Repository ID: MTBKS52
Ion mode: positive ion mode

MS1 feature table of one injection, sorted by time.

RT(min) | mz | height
16.95 | 217.105 | 2.7e1
16.95 | 111.021 | 1.4e1
16.96 | 645.609 | 5.0e1
16.96 | 549.523 | 4.6e1
16.96 | 567.572 | 4.4e1
16.96 | 663.657 | 4.0e1
16.96 | 653.679 | 2.7e1
16.96 | 519.475 | 2.4e1
16.96 | 102.090 | 2.3e1
16.97 | 726.679 | 3.4e1
16.97 | 521.489 | 2.9e1
16.97 | 712.672 | 2.5e1
16.97 | 493.450 | 1.4e1
16.98 | 704.714 | 4.3e1
16.98 | 522.495 | 3.4e1
16.98 | 599.529 | 3.4e1
16.98 | 533.480 | 2.5e1
16.98 | 519.458 | 2.1e1
16.98 | 719.547 | 2.0e1
16.99 | 635.624 | 5.3e1
16.99 | 553.555 | 2.9e1
16.99 | 533.491 | 2.4e1
16.99 | 694.503 | 1.6e1
17.00 | 666.701 | 3.3e1
17.01 | 649.645 | 4.5e1
17.01 | 251.192 | 4.1e1
17.01 | 103.957 | 2.1e1
17.01 | 518.471 | 1.6e1
17.01 | 226.191 | 3.3e1
17.01 | 561.526 | 3.2e1
17.01 | 492.457 | 2.2e1
17.01 | 261.133 | 1.7e1
17.02 | 579.567 | 5.6e1
17.02 | 611.627 | 5.0e1
17.02 | 360.331 | 3.9e1
17.02 | 407.341 | 3.5e1
17.02 | 487.374 | 3.4e1
17.02 | 376.323 | 2.8e1
17.02 | 355.294 | 2.4e1
17.02 | 583.480 | 2.2e1
17.02 | 327.265 | 1.5e1
17.03 | 589.546 | 4.6e1
17.03 | 537.523 | 4.3e1
17.03 | 559.494 | 3.2e1
17.03 | 193.163 | 2.6e1
17.04 | 429.318 | 3.3e1
17.04 | 712.688 | 3.0e1
17.04 | 504.457 | 2.3e1
17.04 | 105.956 | 1.6e1
17.05 | 603.569 | 5.6e1
17.05 | 651.664 | 5.1e1
17.05 | 525.513 | 4.3e1
17.05 | 520.493 | 3.7e1
17.05 | 542.560 | 2.8e1
17.05 | 742.736 | 2.3e1
17.06 | 589.551 | 5.7e1
17.06 | 567.574 | 5.5e1
17.06 | 656.616 | 5.3e1
17.06 | 672.637 | 5.3e1
17.06 | 508.486 | 5.2e1
17.06 | 575.539 | 4.9e1
17.06 | 640.577 | 4.5e1
17.06 | 700.672 | 4.4e1
17.06 | 714.692 | 3.9e1
17.06 | 611.638 | 3.7e1
17.06 | 750.526 | 2.8e1
17.06 | 529.437 | 2.6e1
17.06 | 597.494 | 2.5e1
17.06 | 516.436 | 2.2e1
17.06 | 708.506 | 1.9e1
17.06 | 477.406 | 1.7e1
17.06 | 548.528 | 5.3e1
17.06 | 561.512 | 4.9e1
17.06 | 659.630 | 4.7e1
17.06 | 357.267 | 4.4e1
17.06 | 643.586 | 4.3e1
17.06 | 641.594 | 4.2e1
17.06 | 523.506 | 3.6e1
17.06 | 313.240 | 3.4e1
17.06 | 533.474 | 3.3e1
17.06 | 517.450 | 2.4e1
17.07 | 642.601 | 5.6e1
17.07 | 601.548 | 5.2e1
17.07 | 657.618 | 4.3e1
17.07 | 584.606 | 3.9e1
17.07 | 514.529 | 2.7e1
17.07 | 533.369 | 1.6e1
17.08 | 586.534 | 4.6e1
17.08 | 520.486 | 4.2e1
17.08 | 671.624 | 4.0e1
17.08 | 546.514 | 3.9e1
17.08 | 701.665 | 3.0e1
17.08 | 713.684 | 2.4e1
17.08 | 500.524 | 2.0e1
17.08 | 355.278 | 1.7e1
17.09 | 574.540 | 6.0e1
17.09 | 645.611 | 6.0e1
17.09 | 541.565 | 2.4e1
17.09 | 476.426 | 1.2e1
17.10 | 628.582 | 5.7e1
17.10 | 567.565 | 5.6e1
17.10 | 537.525 | 4.6e1
17.10 | 684.634 | 4.4e1
17.10 | 573.507 | 4.3e1
17.10 | 406.340 | 3.9e1
17.10 | 496.488 | 3.8e1
17.10 | 313.243 | 3.0e1
17.10 | 505.456 | 2.7e1
17.11 | 663.666 | 5.7e1
17.11 | 668.628 | 5.6e1
17.11 | 654.629 | 5.4e1
17.11 | 661.643 | 5.3e1
17.11 | 698.652 | 4.3e1
17.11 | 711.669 | 3.4e1
17.11 | 441.311 | 3.3e1
17.11 | 506.466 | 3.2e1
17.11 | 533.359 | 2.0e1
17.11 | 111.021 | 1.4e1
17.12 | 643.591 | 5.7e1
17.12 | 637.644 | 5.6e1
17.12 | 510.496 | 4.5e1
17.12 | 559.506 | 4.2e1
17.12 | 443.344 | 3.7e1
17.12 | 748.734 | 2.8e1
17.12 | 526.545 | 4.5e1
17.12 | 553.557 | 4.5e1
17.12 | 665.682 | 4.4e1
17.12 | 523.497 | 4.4e1
17.12 | 612.537 | 3.6e1
17.12 | 532.490 | 3.5e1
17.12 | 697.650 | 2.8e1
17.12 | 619.457 | 2.1e1
17.12 | 480.445 | 2.1e1
17.12 | 745.748 | 1.8e1
17.13 | 534.510 | 6.0e1
17.13 | 647.624 | 5.9e1
17.13 | 613.561 | 3.4e1
17.13 | 556.576 | 3.2e1
17.13 | 681.719 | 2.2e1
17.14 | 692.705 | 5.6e1
17.14 | 509.483 | 2.9e1
17.14 | 518.481 | 2.6e1
17.14 | 438.394 | 2.2e1
17.14 | 414.280 | 2.0e1
17.14 | 542.456 | 1.7e1
17.14 | 331.218 | 1.6e1
17.14 | 396.353 | 1.6e1
17.15 | 560.519 | 4.9e1
17.15 | 599.533 | 4.3e1
17.15 | 601.553 | 4.1e1
17.15 | 720.723 | 3.3e1
17.15 | 470.482 | 1.3e1
17.16 | 732.723 | 4.4e1
17.16 | 561.524 | 4.3e1
17.16 | 535.505 | 3.4e1
17.16 | 641.582 | 3.3e1
17.17 | 647.629 | 5.9e1
17.17 | 642.607 | 5.3e1
17.17 | 549.519 | 4.8e1
17.17 | 539.532 | 4.5e1
17.17 | 441.312 | 4.4e1
17.17 | 587.541 | 4.4e1
17.17 | 445.325 | 3.1e1
17.17 | 529.446 | 2.7e1
17.17 | 544.475 | 2.3e1
17.17 | 732.524 | 1.8e1
17.18 | 699.624 | 3.4e1
17.18 | 521.491 | 3.3e1
17.18 | 721.522 | 3.2e1
17.18 | 217.108 | 3.0e1
17.18 | 518.471 | 2.7e1
17.18 | 304.979 | 1.7e1
17.19 | 682.652 | 5.9e1
17.19 | 656.614 | 5.8e1
17.19 | 673.641 | 5.3e1
17.19 | 643.600 | 4.8e1
17.19 | 532.487 | 3.9e1
17.19 | 506.465 | 3.0e1
17.19 | 542.581 | 2.9e1
17.19 | 391.300 | 2.8e1
17.19 | 380.348 | 2.1e1
17.19 | 575.420 | 2.1e1
17.19 | 424.369 | 1.9e1
17.20 | 524.523 | 6.1e1
17.20 | 419.328 | 5.1e1
17.20 | 701.420 | 4.6e1
17.20 | 669.620 | 4.1e1
17.20 | 749.544 | 3.7e1
17.20 | 519.474 | 3.2e1
17.20 | 653.685 | 3.2e1
17.20 | 731.518 | 2.7e1
17.20 | 102.092 | 2.6e1
17.21 | 589.545 | 6.0e1
17.21 | 649.649 | 5.7e1
17.21 | 600.536 | 5.3e1
17.21 | 686.651 | 5.1e1
17.21 | 665.461 | 4.9e1
17.21 | 691.675 | 4.1e1
17.21 | 744.507 | 3.9e1
17.21 | 722.726 | 2.9e1
